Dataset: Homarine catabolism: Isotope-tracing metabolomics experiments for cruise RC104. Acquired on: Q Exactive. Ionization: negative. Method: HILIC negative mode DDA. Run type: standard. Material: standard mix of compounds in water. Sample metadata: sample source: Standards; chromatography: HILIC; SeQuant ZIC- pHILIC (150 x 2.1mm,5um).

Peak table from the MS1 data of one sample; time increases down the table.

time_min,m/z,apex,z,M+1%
15.16,152.954,1.1e4,-,-
15.16,151.062,9.7e3,-,-
15.19,208.949,2.8e4,-,-
15.19,134.987,1.5e4,-,-
15.21,94.963,6.3e4,-,-
15.21,128.967,5.4e4,-,-
15.21,173.046,1.3e4,-,-
15.21,160.062,1.1e4,-,-
15.21,190.073,1.1e4,-,-
15.23,120.056,6.4e4,-,-
15.23,131.035,5.6e4,-,-
15.23,130.040,4.9e4,-,-
15.23,173.083,2.2e4,-,-
15.23,94.029,2.0e4,-,-
15.23,94.003,1.8e4,-,-
15.23,135.030,1.7e4,-,-
15.23,133.059,1.5e4,-,-
15.23,138.030,1.5e4,-,-
15.23,104.024,1.5e4,-,-
15.23,115.002,1.1e4,-,-
15.23,179.057,1.0e4,-,-
15.23,107.049,9.7e3,-,-
15.25,102.027,3.4e4,-,-
15.25,61.004,1.5e4,-,-
15.25,116.034,1.3e4,-,-
15.25,90.965,1.2e4,-,-
15.28,61.026,2.1e4,-,-
15.28,356.894,1.3e4,-,-
15.28,100.945,1.3e4,-,-
15.28,274.909,1.1e4,-,-
15.28,174.066,1.0e4,-,-
15.28,203.928,9.8e3,-,-
15.30,262.902,1.6e4,-,-
15.30,100.003,1.5e4,-,-
15.30,157.000,1.5e4,-,-
15.30,211.787,1.1e4,-,-
15.30,157.011,1.1e4,-,-
15.30,107.933,1.0e4,-,-
15.34,195.947,1.9e4,-,-
15.34,71.013,1.2e4,-,-
15.34,166.951,1.2e4,-,-
15.34,94.913,1.1e4,-,-
15.36,318.886,1.1e4,-,-
15.38,61.001,9.0e4,-,-
15.38,199.170,1.7e4,-,-
15.38,265.411,1.7e4,-,-
15.38,154.086,1.3e4,-,-
15.38,118.008,1.2e4,-,-
15.38,192.976,1.2e4,-,-
15.38,96.910,9.5e3,-,-
15.40,200.953,1.4e4,-,-
15.40,134.987,1.2e4,-,-
15.40,221.445,1.1e4,-,-
15.40,327.874,1.1e4,-,-
15.42,61.036,3.8e4,-,-
15.42,326.875,1.1e4,-,-
15.42,143.070,1.0e4,-,-
15.44,211.280,3.5e4,-,-
15.44,130.086,1.3e4,-,-
15.46,129.091,3.3e4,-,-
15.46,63.991,1.8e4,-,-
15.46,74.997,1.8e4,-,-
15.46,230.954,1.6e4,-,-
15.46,157.000,1.3e4,-,-
15.46,90.976,1.2e4,-,-
15.46,272.899,1.1e4,-,-
15.46,115.006,1.1e4,-,-
15.46,194.905,1.0e4,-,-
15.48,212.017,3.1e4,-,-
15.48,61.115,2.9e4,-,-
15.50,62.999,1.7e4,-,-
15.50,316.901,1.3e4,-,-
15.50,258.911,1.1e4,-,-
15.52,212.238,4.9e4,-,-
15.52,93.016,2.2e4,-,-
15.52,254.913,1.8e4,-,-
15.52,117.091,1.5e4,-,-
15.52,122.966,1.4e4,-,-
15.54,145.051,7.9e4,-,-
15.54,131.035,5.0e4,-,-
15.54,212.236,3.7e4,-,-
15.54,258.944,2.2e4,-,-
15.54,152.046,1.7e4,-,-
15.56,261.913,2.2e4,-,-
15.56,264.911,2.0e4,-,-
15.56,311.897,1.7e4,-,-
15.56,107.049,1.3e4,-,-
15.56,207.948,1.1e4,-,-
15.58,220.944,1.8e4,-,-
15.58,187.958,1.0e4,-,-
15.60,302.921,1.1e4,-,-
15.60,107.933,9.8e3,-,-
15.62,208.949,3.7e4,-,-
15.64,145.051,8.2e4,-,-
15.64,131.035,5.2e4,-,-
15.64,211.912,5.0e4,-,-
15.64,211.280,3.9e4,-,-
15.64,300.924,2.4e4,-,-
15.66,194.969,1.7e4,-,-
15.66,95.975,1.6e4,-,-
15.66,349.381,1.2e4,-,-
15.69,129.018,4.0e4,-,-
15.69,121.028,3.4e4,-,-
15.69,61.987,3.1e4,-,-
15.69,256.423,1.5e4,-,-
15.69,318.886,1.4e4,-,-
15.69,165.018,1.3e4,-,-
15.69,128.034,1.3e4,-,-
15.70,139.050,2.0e4,-,-
15.70,157.997,1.6e4,-,-
15.70,152.954,1.2e4,-,-
15.70,130.086,1.0e4,-,-
15.74,140.045,1.8e4,-,-
15.74,94.003,1.4e4,-,-
15.76,293.176,1.8e4,-,-
15.76,319.885,1.7e4,-,-
15.76,288.958,1.3e4,-,-
15.79,96.911,1.9e4,-,-
15.79,235.121,1.8e4,-,-
15.79,202.073,1.6e4,-,-
15.79,327.874,1.3e4,-,-
15.79,76.987,1.3e4,-,-
15.79,117.019,1.2e4,-,-
15.79,234.933,9.6e3,-,-
15.80,208.949,3.7e4,-,-
15.80,121.028,3.2e4,-,-
15.80,61.025,1.7e4,-,-
15.80,157.011,1.3e4,-,-
15.80,265.411,1.1e4,-,-
15.83,141.000,7.7e4,-,-
15.83,94.963,5.5e4,-,-
15.83,255.923,2.3e4,-,-
15.83,92.974,1.6e4,-,-
15.83,296.898,1.4e4,-,-
15.83,208.449,1.3e4,-,-
15.83,133.059,1.1e4,-,-
15.84,131.035,5.7e4,-,-
15.84,123.019,2.3e4,-,-
15.84,84.019,1.3e4,-,-
15.84,233.934,9.9e3,-,-
15.86,212.123,1.5e4,-,-
15.86,242.933,1.3e4,-,-
15.86,114.055,1.2e4,-,-
15.86,262.413,1.2e4,-,-
15.89,95.060,1.3e4,-,-
15.90,212.026,1.7e4,-,-
15.90,250.963,1.5e4,-,-
15.92,157.000,1.2e4,-,-
15.92,125.899,1.1e4,-,-
15.94,261.913,2.3e4,-,-
15.94,63.991,1.5e4,-,-
15.94,211.067,1.4e4,-,-
15.94,227.057,1.3e4,-,-
15.94,115.050,1.2e4,-,-
15.94,194.905,1.2e4,-,-
15.96,61.003,1.7e4,-,-
15.96,290.922,1.5e4,-,-
15.96,94.913,1.4e4,-,-
15.96,248.973,1.3e4,-,-
15.96,134.987,1.1e4,-,-
15.96,117.091,1.1e4,-,-
15.99,166.951,1.7e4,-,-
15.99,150.030,1.5e4,-,-
15.99,151.050,1.2e4,-,-
15.99,156.056,1.1e4,-,-
16.01,121.028,3.2e4,-,-
16.01,262.901,1.2e4,-,-
16.01,61.008,1.2e4,-,-
16.03,143.915,3.6e4,-,-
16.03,61.036,2.8e4,-,-
16.03,221.154,1.1e4,-,-
16.04,71.013,1.5e4,-,-
16.04,230.954,1.2e4,-,-
16.07,179.941,1.7e4,-,-
16.07,211.787,1.1e4,-,-
16.08,107.024,8.5e4,-,-
16.08,107.043,8.4e4,-,-
16.08,110.035,7.5e4,-,-
16.08,111.055,7.4e4,-,-
16.08,131.035,7.3e4,-,-
16.08,66.008,6.3e4,-,-
16.08,125.035,5.9e4,-,-
16.08,108.019,5.5e4,-,-
16.08,138.066,5.4e4,-,-
16.08,65.997,4.7e4,-,-
16.08,94.003,4.6e4,-,-
16.08,121.040,4.6e4,-,-
16.08,134.071,3.9e4,-,-
16.08,84.019,2.6e4,-,-
16.08,160.062,2.4e4,-,-
16.08,104.024,2.3e4,-,-
16.08,127.050,2.1e4,-,-
16.08,84.027,2.0e4,-,-
16.08,139.050,1.9e4,-,-
16.08,117.019,1.8e4,-,-
16.08,120.019,1.8e4,-,-
16.08,184.062,1.7e4,-,-
16.08,128.034,1.6e4,-,-
16.08,133.059,1.6e4,-,-
16.08,164.082,1.5e4,-,-
16.08,185.083,1.3e4,-,-
16.08,132.019,1.2e4,-,-
16.08,233.934,1.2e4,-,-
16.08,158.071,1.2e4,-,-
16.08,105.988,1.1e4,-,-
16.10,198.078,2.1e4,-,-
16.10,271.901,1.7e4,-,-
16.13,211.280,4.6e4,-,-
16.13,154.086,1.6e4,-,-
16.13,242.423,1.3e4,-,-
16.13,114.055,1.0e4,-,-
16.15,212.132,2.7e4,-,-
16.17,99.925,3.3e4,-,-
16.17,119.024,2.8e4,-,-
16.17,199.170,1.5e4,-,-
16.17,130.050,1.3e4,-,-
16.17,340.916,1.3e4,-,-
16.20,101.034,2.4e4,-,-
16.20,61.036,2.4e4,-,-
16.20,92.974,1.9e4,-,-
16.20,311.897,1.3e4,-,-
16.21,157.010,1.8e4,-,-
16.21,284.268,1.5e4,-,-
16.21,158.016,1.2e4,-,-
16.21,230.954,1.2e4,-,-
16.21,349.381,1.1e4,-,-
16.21,274.922,1.1e4,-,-
16.23,98.948,8.5e4,-,-
16.23,80.011,8.1e4,-,-
16.23,144.974,7.8e4,-,-
16.23,98.966,6.7e4,-,-
16.23,141.965,4.8e4,-,-
16.23,238.948,4.2e4,-,-
16.23,114.985,3.4e4,-,-
16.23,136.939,2.8e4,-,-
16.23,98.955,2.1e4,-,-
16.25,61.026,1.8e4,-,-
16.27,187.930,1.3e4,-,-
16.27,326.875,1.2e4,-,-
16.29,251.422,1.4e4,-,-
16.31,254.913,1.2e4,-,-
16.31,251.921,1.0e4,-,-
16.33,131.035,6.3e4,-,-
16.33,174.078,1.5e4,-,-
16.33,250.963,1.4e4,-,-
16.33,151.050,1.2e4,-,-
16.33,262.414,1.0e4,-,-
16.35,66.008,4.9e4,-,-
16.35,61.014,2.0e4,-,-
16.35,69.008,1.8e4,-,-
16.35,216.089,1.8e4,-,-
16.35,179.057,1.2e4,-,-
16.35,115.014,1.0e4,-,-
16.38,208.949,3.9e4,-,-
16.38,192.976,1.3e4,-,-
16.40,135.035,1.2e4,-,-
16.41,131.035,6.4e4,-,-
16.41,61.115,2.7e4,-,-
16.41,264.412,2.4e4,-,-
16.41,71.013,1.2e4,-,-
16.41,152.954,1.1e4,-,-
16.41,290.922,1.1e4,-,-
16.43,165.018,1.2e4,-,-
16.46,94.003,1.8e4,-,-
16.46,107.037,1.3e4,-,-
16.46,117.019,1.1e4,-,-
16.46,129.029,1.1e4,-,-
16.47,117.927,2.5e4,-,-
16.47,160.062,1.7e4,-,-
16.47,174.066,1.6e4,-,-
16.47,195.947,9.9e3,-,-
16.49,356.894,1.3e4,-,-
16.49,249.966,1.2e4,-,-
16.49,117.091,1.1e4,-,-
16.51,211.913,2.5e4,-,-
16.51,172.007,2.2e4,-,-
16.51,157.010,1.4e4,-,-
16.53,118.008,2.1e4,-,-
16.53,179.941,1.9e4,-,-
16.56,211.787,1.1e4,-,-
16.56,312.397,1.1e4,-,-
16.58,122.966,2.5e4,-,-
16.58,61.004,1.7e4,-,-
16.58,200.953,1.3e4,-,-
16.58,96.984,1.2e4,-,-
16.60,212.017,2.8e4,-,-
16.60,138.019,2.4e4,-,-
16.60,61.004,1.4e4,-,-
16.60,248.973,1.3e4,-,-
16.60,100.945,1.2e4,-,-
16.60,256.423,1.2e4,-,-
16.60,220.938,1.1e4,-,-
16.62,121.028,3.7e4,-,-
16.62,220.944,1.5e4,-,-
16.62,212.124,1.3e4,-,-
16.62,132.019,1.2e4,-,-
16.64,114.933,1.4e4,-,-
16.66,211.912,5.9e4,-,-
16.66,208.949,3.9e4,-,-
16.66,257.947,1.8e4,-,-
16.66,133.059,1.6e4,-,-
16.66,274.922,1.5e4,-,-
16.66,142.040,1.2e4,-,-
16.66,160.949,1.2e4,-,-
16.66,390.367,1.0e4,-,-
16.68,121.028,4.0e4,-,-
16.68,201.073,2.0e4,-,-
16.68,164.082,1.6e4,-,-
16.68,200.093,1.3e4,-,-
16.70,118.003,1.7e4,-,-
16.70,157.997,1.4e4,-,-
16.70,104.024,1.2e4,-,-
16.70,114.055,1.2e4,-,-
16.70,147.055,1.1e4,-,-
16.72,161.092,8.1e4,-,-
16.74,131.035,6.6e4,-,-
16.74,160.062,1.5e4,-,-
16.74,158.046,1.4e4,-,-
16.74,174.078,1.2e4,-,-
16.74,347.881,1.2e4,-,-
16.74,228.088,1.1e4,-,-
16.74,126.030,1.1e4,-,-
16.74,193.073,1.0e4,-,-
16.76,96.055,3.3e4,-,-
16.76,230.954,1.6e4,-,-
16.76,265.411,1.1e4,-,-
16.79,98.966,5.1e4,-,-
16.79,135.035,1.2e4,-,-
16.79,74.988,1.2e4,-,-
16.79,326.875,1.1e4,-,-
16.79,117.019,1.0e4,-,-
16.83,131.081,3.7e4,-,-
16.83,212.131,3.3e4,-,-
16.83,211.786,1.4e4,-,-
16.83,242.933,1.3e4,-,-
16.83,95.060,1.3e4,-,-
16.83,179.941,1.3e4,-,-
16.83,199.956,9.9e3,-,-
16.83,158.016,9.7e3,-,-
16.85,93.008,4.4e4,-,-
16.85,190.073,2.8e4,-,-
16.85,84.019,1.8e4,-,-
16.85,94.913,1.8e4,-,-
16.85,156.056,1.8e4,-,-
16.85,151.050,1.8e4,-,-
16.85,112.050,1.5e4,-,-
16.85,137.046,1.4e4,-,-
16.85,248.973,1.3e4,-,-
16.85,147.030,1.1e4,-,-
16.85,210.078,9.9e3,-,-
16.87,118.040,7.2e4,-,-
16.87,61.036,2.9e4,-,-
16.87,296.898,1.5e4,-,-
16.89,122.966,3.9e4,-,-
16.89,212.362,1.2e4,-,-
16.89,264.412,1.2e4,-,-
16.89,130.050,1.1e4,-,-
16.91,150.958,6.1e4,-,-
16.91,179.057,1.1e4,-,-
16.94,211.912,4.9e4,-,-
16.94,166.952,1.6e4,-,-
16.94,96.984,1.5e4,-,-
16.94,318.886,1.2e4,-,-
16.96,61.005,1.4e4,-,-
16.96,228.089,1.1e4,-,-
16.96,245.914,1.0e4,-,-
16.96,115.029,9.6e3,-,-
17.00,61.115,2.5e4,-,-
17.00,356.894,1.2e4,-,-
17.02,121.028,3.7e4,-,-
17.02,237.124,1.6e4,-,-
17.02,290.922,1.1e4,-,-
17.04,272.924,3.1e4,-,-
17.04,271.901,1.7e4,-,-
17.04,347.882,1.4e4,-,-
17.04,93.045,1.1e4,-,-
17.06,94.003,2.5e4,-,-
17.06,215.082,1.8e4,-,-
17.06,138.913,1.7e4,-,-
17.06,151.062,1.4e4,-,-
17.06,184.062,1.4e4,-,-
17.06,63.991,1.2e4,-,-
17.06,139.975,1.0e4,-,-
17.06,135.035,9.7e3,-,-
17.08,141.000,5.7e4,-,-
17.08,227.057,1.1e4,-,-
17.10,312.397,1.7e4,-,-
17.10,132.019,1.4e4,-,-
17.10,225.089,1.2e4,-,-
17.10,160.953,1.1e4,-,-
17.13,157.051,6.1e4,-,-
17.13,134.960,3.5e4,-,-
17.13,164.046,2.3e4,-,-
17.13,135.019,1.3e4,-,-
17.13,95.060,1.3e4,-,-
17.13,117.045,1.1e4,-,-
17.13,276.942,9.5e3,-,-
17.15,131.035,7.3e4,-,-
17.15,187.062,2.6e4,-,-
17.15,116.034,1.8e4,-,-
